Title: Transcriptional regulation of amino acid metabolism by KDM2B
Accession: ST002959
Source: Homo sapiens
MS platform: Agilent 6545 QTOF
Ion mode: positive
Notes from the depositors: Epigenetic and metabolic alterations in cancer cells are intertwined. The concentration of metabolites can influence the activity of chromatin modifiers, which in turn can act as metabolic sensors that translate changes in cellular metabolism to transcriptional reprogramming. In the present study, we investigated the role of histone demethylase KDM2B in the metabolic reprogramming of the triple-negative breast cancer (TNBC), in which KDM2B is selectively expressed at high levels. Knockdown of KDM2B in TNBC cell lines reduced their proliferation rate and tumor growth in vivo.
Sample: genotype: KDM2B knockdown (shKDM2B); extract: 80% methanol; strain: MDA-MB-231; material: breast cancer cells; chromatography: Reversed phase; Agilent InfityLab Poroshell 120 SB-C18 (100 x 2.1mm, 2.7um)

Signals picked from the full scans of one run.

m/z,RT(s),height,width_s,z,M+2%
163.9761,98,1.2e6,10,-,-
133.0791,98,8.6e5,10,-,-
158.1171,98,6.8e5,3,-,-
655.1539,98,5.9e5,3,-,-
208.0808,98,3.8e5,4,-,-
87.0808,98,2.7e5,17,-,-
867.9970,98,2.7e5,7,-,-
837.0678,98,2.5e5,2,-,-
327.0071,98,2.5e5,17,-,-
735.1185,98,2.3e5,7,-,-
671.1473,99,9.3e5,3,1,-
944.2407,99,8.3e5,2,-,-
354.0950,99,4.0e5,5,-,-
653.1266,99,3.2e5,5,-,-
491.1554,99,2.7e5,6,-,-
141.0907,99,1.5e5,34,-,-
993.1784,99,6.3e5,6,-,-
245.0584,99,5.5e5,5,-,-
1076.3002,99,4.2e5,3,-,-
540.1606,99,3.2e5,3,-,-
675.1063,99,3.2e5,5,-,-
111.0441,99,2.7e5,16,-,-
269.2830,99,2.7e5,81,-,-
1076.7979,99,2.5e5,3,-,-
933.2466,99,2.4e5,3,-,-
393.0281,99,2.4e5,6,-,-
181.0440,99,1.7e5,5,-,-
173.9845,99,1.5e5,16,-,-
162.0215,100,9.9e5,5,-,-
307.1013,100,4.6e5,5,-,-
362.0102,100,3.5e5,8,-,-
645.1843,100,3.3e5,5,-,-
321.0852,100,2.9e5,6,-,-
173.0906,100,2.6e5,4,-,-
957.7171,100,2.5e5,5,-,-
304.1131,100,2.4e5,3,-,-
356.0744,100,2.4e5,7,-,-
793.1865,100,2.3e5,3,-,-
1111.7588,100,1.9e5,4,2,-
140.0372,100,1.8e5,13,-,-
686.0978,101,1.4e6,7,-,-
647.1642,101,6.6e5,5,-,-
1100.2738,101,6.5e5,4,2,-
142.0318,101,5.6e5,4,-,-
946.7283,101,5.4e5,4,2,-
274.1030,101,4.2e5,5,-,-
247.1395,101,3.8e5,3,-,-
513.0623,101,3.5e5,4,-,-
631.1690,101,3.4e5,4,-,-
1111.2579,101,3.2e5,5,1,-
322.0697,101,3.2e5,3,-,-
196.1805,101,3.1e5,6,-,-
971.6996,101,3.0e5,3,-,-
613.2132,101,2.9e5,5,-,-
583.2024,101,2.8e5,5,-,-
828.6469,101,2.3e5,3,-,-
505.0764,101,1.8e5,4,-,-
668.0850,101,1.8e5,5,-,-
251.0693,101,1.3e6,5,1,-
1124.7394,101,3.4e5,3,1,-
473.1355,101,3.4e5,5,-,-
292.1126,101,2.8e5,4,-,-
958.7217,101,2.5e5,4,-,-
139.0863,101,2.3e5,4,-,-
1086.7897,101,2.2e5,3,-,-
597.1635,101,1.5e5,5,-,-
158.0444,102,7.1e5,5,-,-
254.5887,102,4.3e5,4,-,-
508.1707,102,3.6e5,4,-,-
91.0392,102,3.1e5,28,-,-
945.2397,102,2.8e5,2,-,-
231.0969,102,2.8e5,6,-,-
994.1808,102,2.8e5,5,-,-
804.1753,102,2.6e5,5,2,-
198.0366,103,1.0e6,7,-,-
221.9812,103,7.9e5,7,-,-
113.0209,103,5.7e5,7,-,-
87.0266,103,3.6e5,3,-,-
815.0848,103,3.2e5,9,-,-
669.0923,103,2.6e5,6,-,-
144.6048,103,2.3e5,3,-,-
379.1265,103,8.5e5,4,1,-
282.1185,103,6.2e5,3,-,-
225.6218,103,5.7e5,3,-,-
325.1062,103,3.8e5,3,-,-
687.1005,103,3.2e5,7,1,-
233.9814,103,3.0e5,5,-,-
137.0706,103,2.1e5,11,-,-
189.9552,103,1.5e5,6,-,-
660.1404,103,1.5e5,4,-,-
352.0537,104,1.4e6,5,1,-
101.0033,104,1.2e6,5,-,-
450.2378,104,5.9e5,4,-,-
190.9630,104,5.0e5,7,-,-
365.1115,104,3.6e5,4,-,-
207.9659,104,3.0e5,7,-,-
412.1379,104,3.0e5,5,-,-
650.9432,104,2.9e5,6,-,-
203.0521,104,2.0e5,12,-,-
681.1196,104,2.0e5,3,-,-
526.1810,104,1.5e5,3,-,-
80.0250,105,7.3e5,5,-,-
157.0347,105,5.8e5,3,-,-
368.1474,105,5.6e5,3,-,-
194.0215,105,3.4e5,3,-,-
302.1207,105,2.5e5,9,-,-
374.0354,105,2.5e5,3,-,-
203.2224,105,2.2e5,3,-,-
375.1977,105,1.9e5,3,-,-
247.1279,105,1.3e6,4,1,-
135.0026,105,1.2e6,4,-,-
241.0785,105,1.1e6,5,1,-
189.1229,105,1.1e6,5,-,-
181.1078,105,2.4e5,3,-,-
608.0885,105,2.2e5,10,-,-
342.0845,105,1.9e5,3,-,-
169.0351,106,1.1e6,4,-,-
264.1547,106,7.1e5,5,-,-
188.0348,106,6.2e5,6,-,-
544.0807,106,3.4e5,3,-,-
131.0337,106,2.1e5,4,-,-
206.1018,106,1.5e5,4,-,-
405.2081,107,8.6e5,4,1,-
160.1440,107,6.9e5,4,-,-
444.0303,107,5.8e5,19,-,-
322.1060,107,3.4e5,6,-,-
200.9318,107,2.0e5,13,-,-
229.1541,107,1.5e6,5,1,-
147.0285,107,1.5e6,5,-,-
139.0021,107,1.3e6,6,-,-
407.0429,107,1.0e6,4,1,4
201.0864,107,1.0e6,5,-,-
230.9894,107,6.5e5,6,1,-
157.0129,107,6.0e5,5,-,-
111.0077,107,5.5e5,6,-,-
429.0247,107,4.5e5,5,1,-
422.0355,107,2.7e5,12,-,-
276.9861,107,1.7e5,6,-,-
292.9583,107,1.6e5,6,-,-
366.0957,108,3.2e5,5,1,-
238.0914,108,2.8e5,4,-,-
174.1273,108,2.4e5,36,-,-
258.9796,108,2.4e5,6,-,-
267.1001,109,6.0e5,4,-,-
344.0900,109,5.1e5,5,1,-
291.9500,109,4.2e5,6,-,-
233.1125,109,3.9e5,8,-,-
172.1520,109,3.7e5,4,-,-
302.1340,109,1.5e5,6,-,-
248.1488,110,7.0e5,4,-,-
529.9831,110,5.8e5,19,-,-
245.0763,110,3.1e5,6,-,-
255.0800,110,3.0e5,5,2,-
509.1545,110,2.9e5,4,1,-
208.0634,110,2.3e5,4,-,-
370.1537,110,1.9e5,4,-,-
164.9840,110,6.5e5,28,-,-
195.9764,110,4.4e5,9,-,-
291.0814,110,4.1e5,5,1,-
304.1129,110,4.1e5,5,1,-
110.0601,110,3.4e5,52,-,-
326.0947,110,1.6e5,5,-,-
436.1484,111,5.9e5,4,1,-
132.1015,111,3.9e5,4,-,-
120.9808,111,3.7e5,15,-,-
303.1841,111,1.8e5,8,-,-
271.2371,111,1.6e5,4,-,-
196.0772,112,7.0e5,4,1,-
154.0857,112,6.9e5,4,-,-
209.0963,112,2.6e5,4,-,-
186.0757,112,2.4e5,7,-,-
592.9401,112,1.9e5,26,1,-
195.0805,112,1.8e5,4,-,-
168.1014,112,1.6e5,3,-,-
134.0599,112,8.2e5,4,-,-
191.1456,112,2.2e5,30,-,-
213.0908,112,1.5e5,3,-,-
134.9962,113,4.6e5,8,-,-
102.9704,113,4.6e5,7,-,-
278.5715,113,4.0e5,6,2,-
202.1795,113,2.9e5,4,-,-
158.1536,113,2.5e5,3,-,-
167.9714,113,2.4e5,5,-,-
514.1076,113,2.2e5,6,1,-
149.0117,113,1.7e5,6,-,-
161.9692,113,1.5e5,8,-,-
310.0944,114,1.1e6,6,1,-
181.9865,114,5.7e5,21,-,-
118.9789,114,2.1e5,28,-,-
200.1751,114,1.7e5,3,-,-
175.0894,114,1.3e6,6,1,-
137.0454,114,3.7e5,4,-,-
188.1277,114,2.7e5,4,-,-
172.9765,114,1.5e5,8,-,-
186.0577,115,6.1e5,6,-,-
140.0340,115,2.4e5,4,-,-
290.1336,115,1.7e5,6,-,-
314.0834,116,1.6e6,7,1,-
174.0134,116,8.2e5,8,-,-
209.1382,116,5.5e5,4,2,-
446.0831,116,4.6e5,9,-,-
232.0120,116,3.1e5,8,-,-
423.1170,116,2.1e5,6,-,-
215.1383,116,1.7e5,24,-,-
350.0869,116,1.6e5,5,-,-
303.0554,116,1.0e6,6,1,-
260.9924,116,7.9e5,8,-,-
124.0967,116,6.1e5,3,-,-
334.0491,116,4.9e5,4,-,-
107.0704,116,3.9e5,6,-,-
417.2701,116,3.8e5,3,1,-
813.2154,116,2.1e5,5,1,-
190.1068,116,1.8e5,6,-,-
345.1396,116,1.7e5,3,-,-
797.2449,117,9.5e5,5,1,11
410.1159,117,7.6e5,5,1,-
168.0053,117,6.2e5,5,-,-
539.1594,117,3.6e5,4,1,-
360.1388,117,1.8e5,6,-,-
246.1442,117,1.6e5,3,-,-
555.1244,117,1.6e5,3,-,-
96.0423,118,9.8e5,6,-,-
250.0375,118,9.0e5,8,1,-
359.0165,118,4.2e5,6,1,-
343.0438,118,2.9e5,6,-,-
274.9716,118,2.4e5,8,-,-
358.0081,118,2.4e5,5,-,-
483.9915,118,2.0e5,28,-,-
348.9879,118,1.9e5,6,-,-
390.0345,118,1.8e5,6,-,-
442.0530,118,1.7e5,5,-,-
420.1967,118,1.6e5,6,-,-
409.1374,118,1.4e5,4,-,-
229.9741,119,7.9e5,8,1,-
204.1337,119,7.3e5,3,-,-
139.0498,119,7.1e5,5,-,-
121.0396,119,3.3e5,3,-,-
111.0441,119,2.1e5,34,-,-
404.0134,119,2.0e5,6,-,-
113.0596,119,1.8e5,15,-,-
205.0025,119,1.6e5,5,-,-
95.0858,119,1.5e5,12,-,-
689.9560,119,2.0e5,7,1,-
246.0280,119,1.9e5,8,-,-
262.0007,119,1.7e5,8,-,-
437.1321,119,1.5e5,3,-,-
197.0053,120,1.7e5,5,-,-
184.0575,121,1.0e6,3,-,-
144.0652,121,6.0e5,12,-,-
241.1541,121,2.1e5,9,-,-
348.0696,121,1.8e5,6,-,-
208.0630,121,3.1e5,5,-,-
178.0856,121,3.0e5,6,-,-
155.0810,123,7.3e5,4,-,-
125.0709,123,4.4e5,4,-,-
297.1073,123,2.3e5,4,-,-
137.0707,123,2.3e5,4,-,-
380.1118,123,4.5e5,6,1,-
119.0854,123,4.1e5,27,-,-
248.1488,123,3.5e5,4,-,-
181.0523,123,2.7e5,4,-,-
139.0862,123,2.1e5,31,-,-
158.0961,123,1.8e5,22,-,-
147.5938,123,1.6e5,4,-,-
102.0551,124,1.5e6,51,-,-
667.0765,124,3.2e5,6,1,38
335.0420,124,3.0e5,5,2,-
312.1178,124,2.8e5,4,-,-
294.1810,124,2.7e5,4,-,-
408.1967,125,1.2e6,4,1,-
338.1005,125,7.9e5,6,-,-
334.0419,125,6.1e5,6,2,-
326.0557,125,5.0e5,6,2,-
340.0801,125,4.8e5,6,-,-
919.2325,125,4.2e5,3,2,-
666.0699,125,3.9e5,6,-,-
269.1604,125,2.7e5,4,-,-
651.1089,125,2.7e5,6,1,-
639.6148,125,2.6e5,5,2,-
306.1296,125,2.6e5,7,-,-
310.0856,125,2.2e5,6,-,-
251.1229,125,2.0e5,6,-,-
204.0860,125,1.5e5,4,-,-
148.0601,125,1.3e6,6,-,-
228.0260,125,1.0e6,6,1,6
184.0727,125,6.1e5,5,-,-
309.0937,125,5.2e5,6,-,-
276.1182,125,3.6e5,6,-,-
379.1337,125,3.4e5,4,-,-
333.5372,125,3.2e5,3,-,-
324.0854,125,2.9e5,6,-,-
930.2244,125,2.0e5,3,2,-
384.6796,125,1.9e5,3,2,-
484.1160,125,1.8e5,6,-,-
339.0559,125,1.6e5,5,-,-
172.9766,125,1.6e5,8,-,-
587.0362,126,2.7e5,6,2,-
237.0897,126,2.5e5,4,-,-
160.0965,126,2.0e5,6,-,-
221.0946,126,1.8e5,3,-,-
657.1226,126,1.6e5,8,-,-
234.0342,126,1.5e5,6,-,-
118.0862,127,1.1e6,105,-,-
429.1176,127,7.6e5,3,2,-
232.0244,127,3.1e5,6,-,-
205.1178,127,3.1e5,3,-,-
364.1161,127,2.2e5,3,-,-
206.0475,127,1.7e5,8,-,-
277.0849,128,3.4e5,4,-,-
295.0945,128,2.8e5,5,-,-
362.1551,128,1.7e5,5,-,-
303.1842,128,6.8e5,7,-,-
106.0863,128,2.0e5,24,-,-
426.1504,129,5.8e5,3,1,-
348.1392,129,3.8e5,5,1,-
89.0793,129,2.5e5,37,-,-
391.1155,129,1.8e5,4,-,-
94.0654,129,1.8e5,10,-,-
194.1169,130,4.0e5,37,-,-
115.0390,130,2.5e5,17,-,-
342.0724,130,2.5e5,5,-,-
304.0655,130,2.0e5,7,-,-
121.0648,130,1.0e6,5,-,-
437.1323,130,8.7e5,5,1,-
109.0649,130,2.6e5,6,-,-
462.0708,130,2.0e5,4,-,-
311.1226,130,1.5e5,6,-,-
157.1219,130,1.4e5,13,-,-
185.1641,131,1.5e6,6,1,-
385.1360,131,9.3e5,4,1,-
220.0365,131,6.5e5,5,-,-
282.0051,131,4.4e5,6,-,-
107.0491,131,3.9e5,5,-,-
266.0331,131,3.5e5,6,-,-
313.0233,131,3.5e5,6,-,-
199.1800,131,3.0e5,73,-,-
689.0750,131,2.8e5,5,-,-
361.1385,131,1.8e5,5,-,-
226.0442,132,6.5e5,6,-,-
227.1384,132,3.6e5,6,-,-
249.0532,132,3.2e5,6,-,-
241.1539,132,2.7e5,19,-,-
173.0286,132,1.6e5,7,-,-
248.0312,132,5.8e5,5,-,-
189.1228,132,2.6e5,4,-,-
280.0570,132,2.3e5,5,-,-
477.1454,133,5.4e5,3,1,-
318.0546,134,6.8e5,4,1,-
262.0373,134,5.1e5,6,1,-
221.0913,134,3.5e5,4,-,-
89.0713,134,2.6e5,4,-,-
464.3729,134,2.0e5,31,1,-
290.1334,134,2.5e5,4,1,-
366.1154,134,1.6e5,6,-,-
305.0968,135,9.2e5,6,1,-
102.9704,135,5.5e5,109,-,-
260.1595,135,3.0e5,3,-,-
148.0600,135,1.8e5,8,-,-
247.1279,136,5.1e5,4,-,-
208.0634,136,3.3e5,6,-,-
246.1440,136,2.0e5,4,-,-
193.9867,136,1.9e5,22,-,-
120.9808,137,4.4e5,96,-,-
260.1963,137,3.3e5,3,-,-
175.9850,137,1.7e5,24,-,-
405.1433,137,1.7e5,5,1,-
133.0791,138,8.6e5,32,-,-
90.9480,138,2.2e5,55,-,-
150.9685,139,9.0e5,113,-,-
233.1487,139,2.4e5,4,-,-
177.1230,141,6.4e5,4,-,-
147.0761,141,2.6e5,35,-,-
360.0819,141,2.0e5,6,-,-
90.0553,142,1.2e6,6,-,-
775.2091,142,4.7e5,5,1,-
259.0916,142,2.7e5,5,-,-
515.1099,142,3.7e5,6,1,-
219.1333,142,3.2e5,4,-,-
184.0727,142,3.0e5,26,-,-
277.0238,143,1.6e5,7,-,-
401.1233,144,1.1e6,5,1,-
115.0754,144,7.7e5,6,-,-
407.1101,144,6.8e5,4,1,-
260.1599,144,5.4e5,5,-,-
232.0261,144,3.8e5,7,-,-
233.1124,144,3.4e5,5,-,-
158.0808,144,2.1e5,4,-,-
285.1771,144,6.1e5,5,1,-
383.1121,144,2.8e5,5,-,-
162.9683,144,2.7e5,9,-,-
447.2004,144,1.7e5,4,-,-
411.1243,144,1.6e5,4,-,-
247.1281,145,8.4e5,5,1,-
176.0654,145,6.9e5,6,-,-
201.0651,145,6.3e5,5,2,-
177.1592,145,2.6e5,6,-,-
362.1127,145,2.5e5,5,-,-
216.0535,145,2.1e5,7,-,-
432.2374,145,1.9e5,5,-,-
448.2086,145,1.9e5,3,-,-
